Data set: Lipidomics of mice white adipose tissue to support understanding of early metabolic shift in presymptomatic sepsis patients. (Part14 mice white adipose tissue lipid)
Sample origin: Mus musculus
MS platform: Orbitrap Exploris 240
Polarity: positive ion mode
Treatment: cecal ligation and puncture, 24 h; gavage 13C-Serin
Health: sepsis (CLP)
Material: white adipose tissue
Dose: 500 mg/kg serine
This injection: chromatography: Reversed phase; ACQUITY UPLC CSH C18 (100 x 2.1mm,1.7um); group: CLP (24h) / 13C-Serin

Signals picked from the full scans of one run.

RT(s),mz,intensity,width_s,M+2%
868,1410.415,3.7e6,4,-
868,1070.328,3.3e6,4,93
868,1396.410,2.4e6,4,-
868,1409.409,1.6e6,4,-
868,1056.276,1.3e6,5,99
868,908.711,1.3e6,5,-
868,744.686,7.4e5,3,-
868,1370.165,6.8e5,3,-
869,706.633,3.1e6,10,-
869,694.634,2.8e6,10,-
869,802.670,2.1e6,4,-
869,397.368,2.0e6,10,-
869,832.679,1.8e6,5,-
869,423.383,1.3e6,8,-
869,489.430,9.4e5,5,-
869,730.598,8.9e5,3,-
869,707.560,8.6e5,13,-
869,720.649,2.7e6,8,-
869,673.517,1.8e6,9,18
869,519.477,1.4e6,4,-
870,714.604,2.9e6,5,-
870,699.532,1.9e6,7,-
870,719.559,9.4e5,5,-
870,853.710,7.6e5,9,-
871,858.695,1.7e6,5,-
871,866.723,1.6e6,8,-
871,613.571,1.6e6,4,-
871,669.542,1.3e6,7,-
871,816.621,1.1e6,8,-
871,805.714,9.8e5,4,-
871,831.590,9.0e5,8,-
871,630.595,8.8e5,3,-
871,614.573,1.1e6,5,-
871,809.663,7.8e5,5,-
872,803.617,3.2e6,5,17
872,854.723,2.8e6,5,-
872,819.590,1.5e6,5,23
873,631.528,7.8e5,10,-
873,1322.321,7.5e5,12,-
873,834.659,6.5e5,3,-
873,814.691,4.6e6,4,-
873,763.585,4.2e6,4,-
873,690.603,3.8e6,5,-
873,804.687,2.0e6,3,-
873,779.558,1.3e6,4,-
873,612.557,8.0e5,5,-
874,592.676,5.8e6,4,12
874,906.259,2.2e6,3,-
874,907.260,2.1e6,4,-
874,908.258,2.0e6,3,25
874,739.585,1.8e6,6,-
874,545.492,1.2e6,4,-
874,695.559,1.0e6,14,-
874,1323.323,1.0e6,8,81
874,548.504,8.6e5,23,-
874,755.558,6.7e5,7,-
875,638.572,4.3e6,5,-
875,643.527,2.3e6,5,-
875,650.644,2.3e6,4,-
875,960.741,1.1e6,5,24
875,822.661,1.1e6,4,-
875,381.300,8.8e5,5,-
875,659.502,8.8e5,4,-
875,709.574,4.0e6,6,14
875,840.707,3.1e6,7,-
875,760.681,2.7e6,5,-
875,789.603,2.5e6,5,-
875,781.631,2.4e6,5,-
875,746.666,1.7e6,8,-
875,732.650,1.5e6,7,-
876,1244.436,3.8e6,4,-
876,826.693,1.3e6,16,-
876,1230.402,1.3e6,4,89
876,725.546,1.1e6,6,-
876,805.575,1.0e6,4,-
876,1229.399,9.3e5,4,-
876,973.743,8.1e5,4,-
876,682.598,8.0e5,12,-
876,995.724,7.4e5,3,-
876,1216.399,7.1e5,3,102
877,858.754,5.3e6,4,-
877,834.752,4.4e6,8,20
877,783.647,3.8e6,5,-
877,807.647,2.3e6,4,-
877,624.629,1.9e6,4,-
877,806.723,1.7e6,8,-
877,702.638,1.6e6,4,18
877,799.619,1.1e6,3,-
877,680.655,5.7e6,4,14
877,820.740,1.7e6,5,-
877,716.653,7.5e5,3,-
877,313.274,7.5e5,4,-
878,986.758,4.3e6,5,22
878,694.670,2.2e6,4,-
878,1206.303,1.4e6,5,70
878,1204.314,9.2e5,3,-
878,570.524,9.0e5,4,-
879,740.620,1.7e6,8,-
879,676.622,8.8e5,5,-
879,1261.378,7.8e5,3,105
879,696.649,7.7e5,12,-
879,828.708,5.4e6,8,-
879,654.640,3.3e6,4,-
879,692.656,3.0e6,4,-
879,671.559,1.5e6,12,13
879,1012.771,9.4e5,5,-
879,674.643,9.2e5,4,-
879,808.736,7.9e5,5,-
880,814.690,5.8e6,8,-
880,666.603,4.5e6,6,-
880,752.676,1.7e6,4,-
880,714.637,8.6e5,5,-
881,781.632,4.9e6,4,-
881,810.661,3.6e6,4,-
881,1484.435,1.8e6,5,-
881,1470.428,1.5e6,5,-
881,866.722,1.2e6,6,-
881,503.482,1.1e6,4,-
881,797.606,1.0e6,4,-
881,520.509,1.0e6,4,-
881,815.620,8.7e5,4,-
881,676.660,7.3e5,5,-
881,648.629,4.0e6,4,-
881,1498.464,4.0e6,4,-
881,636.629,3.4e6,4,-
881,720.614,1.7e6,5,-
881,618.618,1.1e6,4,-
881,603.571,9.2e5,3,-
881,709.718,7.5e5,5,-
881,1463.330,6.6e5,3,-
882,807.647,4.4e6,4,23
882,688.622,3.8e6,4,-
882,658.611,1.3e6,4,-
882,692.619,4.8e6,10,-
882,845.741,1.4e6,10,-
882,614.572,1.3e6,5,-
882,823.622,1.1e6,3,27
882,619.528,8.4e5,5,-
883,662.624,1.8e6,3,21
883,868.677,6.9e5,5,-
884,697.575,2.1e6,7,11
884,645.545,9.2e5,5,-
884,706.671,8.8e5,4,-
884,650.608,8.3e5,9,-
884,640.588,1.9e6,10,-
884,740.677,9.5e5,5,-
884,894.693,8.6e5,5,-
885,817.633,3.1e6,4,19
885,868.739,2.8e6,5,26
885,1145.348,1.8e6,4,66
885,1144.347,1.6e6,4,-
885,833.606,1.5e6,4,26
886,683.559,3.7e6,4,-
886,1008.363,1.3e6,3,90
886,699.533,9.9e5,5,-
886,764.677,5.7e6,4,20
886,743.559,5.0e6,4,18
886,734.666,2.2e6,7,-
886,720.650,1.9e6,7,-
887,830.723,3.6e6,4,-
887,607.566,3.3e6,4,10
887,652.588,1.2e6,7,-
887,670.634,9.3e5,4,-
887,1352.154,7.4e5,3,-
887,698.664,6.4e5,4,-
888,798.661,5.9e6,5,-
888,1272.128,2.9e6,3,43
888,779.618,2.7e6,4,-
888,769.575,2.5e6,7,28
888,663.533,2.4e6,4,21
888,341.305,1.6e6,3,-
888,684.650,1.2e6,4,-
888,795.590,1.1e6,10,-
888,625.577,9.1e5,3,-
888,794.722,9.1e5,5,-
888,738.660,8.6e5,4,-
888,753.600,5.0e6,8,15
888,790.692,4.9e6,7,-
888,854.724,3.5e6,6,-
888,803.617,2.2e6,4,-
888,840.708,1.7e6,8,-
888,846.754,1.7e6,5,-
888,819.591,9.2e5,4,-
889,766.635,1.4e6,5,-
889,795.648,6.5e5,5,-
890,872.770,1.4e6,5,29
890,821.663,7.2e5,4,-
891,709.574,3.7e6,7,-
891,718.634,1.8e6,11,-
891,817.711,1.6e6,9,-
891,780.655,1.5e6,3,24
891,725.549,1.1e6,7,-
891,694.671,1.0e6,5,-
891,1304.423,9.8e5,3,-
891,680.653,8.7e5,6,-
891,824.675,6.6e5,5,-
891,1303.418,6.6e5,3,-
892,1318.455,4.8e6,3,-
892,830.664,1.6e6,4,-
892,529.498,1.1e6,4,-
892,1324.323,9.3e5,5,-
892,546.525,9.3e5,5,-
892,1460.232,7.9e5,11,66
892,638.646,7.1e5,4,-
892,842.724,5.0e6,4,-
892,821.606,4.9e6,4,24
892,828.707,4.6e6,4,-
892,716.619,4.5e6,4,-
892,760.681,2.1e6,7,-
892,463.415,8.0e5,3,-
893,425.399,1.8e6,5,-
893,668.655,1.3e6,5,-
894,722.666,2.8e6,5,16
894,701.549,2.0e6,4,23
894,980.278,1.2e6,4,94
894,684.614,9.4e5,7,-
894,491.446,8.8e5,4,-
894,709.650,1.3e6,8,-
895,723.733,2.5e6,3,13
895,632.634,2.5e6,5,13
895,792.707,2.2e6,9,-
895,757.575,7.0e5,3,-
895,760.719,6.7e5,4,-
896,672.627,3.4e6,3,12
896,936.742,1.4e6,5,19
896,734.665,4.8e6,7,-
897,748.682,4.8e6,7,-
897,830.703,1.9e6,5,-
897,689.608,8.3e5,5,-
897,654.603,7.3e5,13,-
897,1400.181,6.6e5,3,-
898,727.564,4.5e6,6,17
898,451.415,2.7e6,5,-
898,732.616,1.8e6,6,-
898,489.430,1.6e6,5,-
898,747.662,1.0e6,6,-
898,1308.216,8.8e5,4,-
898,477.394,8.4e5,5,-
898,962.757,7.9e5,5,22
898,742.636,4.4e6,5,-
898,744.652,2.6e6,26,-
898,747.591,1.6e6,5,-
899,757.652,9.8e5,11,-
900,741.600,2.3e6,9,-
900,826.692,2.0e6,9,-
900,813.658,1.9e6,3,-
900,793.710,1.2e6,9,-
900,1219.367,1.2e6,3,76
900,697.575,1.1e6,9,-
900,836.690,1.0e6,4,-
900,1218.366,9.5e5,3,-
900,762.660,4.6e6,6,20
900,730.634,2.9e6,9,-
900,806.667,2.4e6,6,-
900,832.719,2.3e6,8,16
900,573.524,9.4e5,4,-
900,988.774,6.9e5,7,22
901,814.694,3.7e6,9,-
901,737.606,2.9e6,7,-
901,842.723,2.9e6,4,-
901,791.617,2.6e6,4,-
901,788.714,1.5e6,5,-
901,767.616,1.5e6,7,8
901,735.590,1.3e6,8,-
901,819.648,9.1e5,4,-
901,807.593,7.3e5,4,-
901,850.690,7.1e5,5,-
901,829.709,6.7e5,6,-
902,666.603,2.2e6,7,-
902,671.559,1.4e6,7,-
902,642.603,6.5e5,5,-
902,1014.789,9.6e5,5,26
903,1082.383,8.6e5,3,-
903,876.707,7.1e5,5,-
904,1083.383,1.0e6,3,63
904,852.708,8.4e5,5,-
904,768.652,1.7e6,10,-
904,756.651,1.1e6,11,-
904,773.609,7.4e5,10,-
904,674.642,7.0e5,4,-
905,652.660,2.4e6,4,10
905,1392.473,1.9e6,4,-
905,668.619,1.3e6,10,-
906,854.702,4.1e6,4,13
906,815.699,2.8e6,5,-
906,833.584,2.0e6,5,-
906,832.681,1.6e6,5,-
906,820.653,7.8e5,5,-
906,871.761,6.4e5,5,-
907,840.686,4.4e6,3,11
907,837.637,6.8e5,6,-
907,694.635,3.3e6,9,14
907,750.697,1.5e6,9,16
908,874.727,1.7e6,6,-
908,673.575,9.1e5,10,-
908,694.671,8.4e5,5,-
908,724.681,7.8e5,11,-
909,748.645,1.1e6,4,-
909,725.606,2.5e6,9,16
910,720.650,4.3e6,11,-
910,787.621,3.2e6,4,20
910,776.713,2.3e6,9,-
910,838.729,9.8e5,5,28
910,741.579,7.4e5,7,16
911,782.667,5.7e6,5,19
911,803.595,1.6e6,3,22
911,824.713,1.1e6,5,-
911,839.654,1.1e6,4,13
911,834.697,1.9e6,5,-
911,1054.297,8.5e5,4,97
913,778.690,5.5e6,4,15
913,771.590,4.8e6,4,18
913,751.622,6.8e5,8,-
913,776.676,6.1e6,5,-
913,711.590,3.9e6,4,-
913,746.665,1.5e6,8,-
913,727.564,1.1e6,4,-
913,749.685,1.1e6,7,-
913,819.726,8.2e5,5,-
913,1054.821,6.5e5,5,34
914,716.671,5.1e6,4,17
914,832.740,2.1e6,5,28
914,781.632,1.8e6,5,-
914,803.694,1.3e6,9,-
914,858.754,1.0e6,9,-
914,797.607,8.2e5,5,-
915,1467.006,1.1e6,5,38
915,794.666,9.9e5,6,-
915,836.712,1.8e6,5,-
916,813.637,5.2e6,5,19
916,829.611,2.3e6,5,25
916,850.729,2.0e6,5,-
916,864.745,1.7e6,5,20
917,775.700,7.5e5,28,-
917,802.690,2.3e6,9,-
917,833.664,1.6e6,5,-
917,807.649,9.2e5,8,-
918,1410.430,5.0e6,3,-
918,828.707,4.1e6,5,-
918,1467.494,1.6e6,3,88
918,884.771,1.6e6,5,23
918,852.704,1.5e6,4,-
918,788.714,1.4e6,20,-
918,738.609,1.3e6,9,-
918,745.655,1.2e6,20,-
918,749.606,1.2e6,4,-
918,1466.492,1.1e6,4,-
918,870.755,1.0e6,5,-
918,753.581,1.0e6,9,-
918,800.715,9.0e5,20,-
918,849.637,8.1e5,5,28
919,908.770,7.7e5,5,-
919,763.622,1.2e6,8,-
920,750.698,5.4e6,4,13
920,729.579,3.5e6,4,17
920,758.667,3.2e6,22,-
920,810.694,2.4e6,11,-
920,453.430,1.5e6,4,-
920,964.772,1.3e6,5,22
920,491.446,1.0e6,4,-
920,866.763,9.0e5,7,-
920,712.645,7.4e5,5,23
920,1404.221,7.4e5,3,57
921,736.679,4.5e6,5,-
921,764.676,2.6e6,8,16
921,820.738,1.6e6,8,18
921,769.632,1.1e6,9,-
921,882.754,1.3e6,4,-
921,668.619,6.7e5,4,-
922,910.786,2.3e6,4,22
922,859.679,2.0e6,4,20
922,875.653,1.3e6,4,27
922,896.770,1.2e6,5,-
922,678.676,6.8e5,5,-
923,776.713,3.4e6,8,-
923,755.595,2.5e6,7,19
923,796.683,1.3e6,5,-
923,801.637,7.4e5,13,-
923,770.668,3.4e6,6,-
923,812.710,1.1e6,7,-
923,798.695,9.5e5,6,-
924,762.697,3.4e6,7,-
924,775.622,1.9e6,5,-
924,791.597,8.9e5,6,24
924,826.729,7.3e5,7,-
925,878.722,8.8e5,3,-
925,834.699,1.7e6,4,-
925,839.655,9.1e5,4,-
926,795.648,1.2e6,6,-
926,846.754,1.1e6,6,24
926,1443.006,7.5e5,7,40
926,811.624,6.5e5,5,-
927,790.691,2.5e6,7,22
927,725.606,1.1e6,8,-
927,789.638,9.0e5,10,-
927,751.622,6.8e5,12,-
928,720.650,1.8e6,8,-
928,694.635,1.4e6,7,-
928,670.635,9.0e5,4,-
928,675.591,7.6e5,4,-
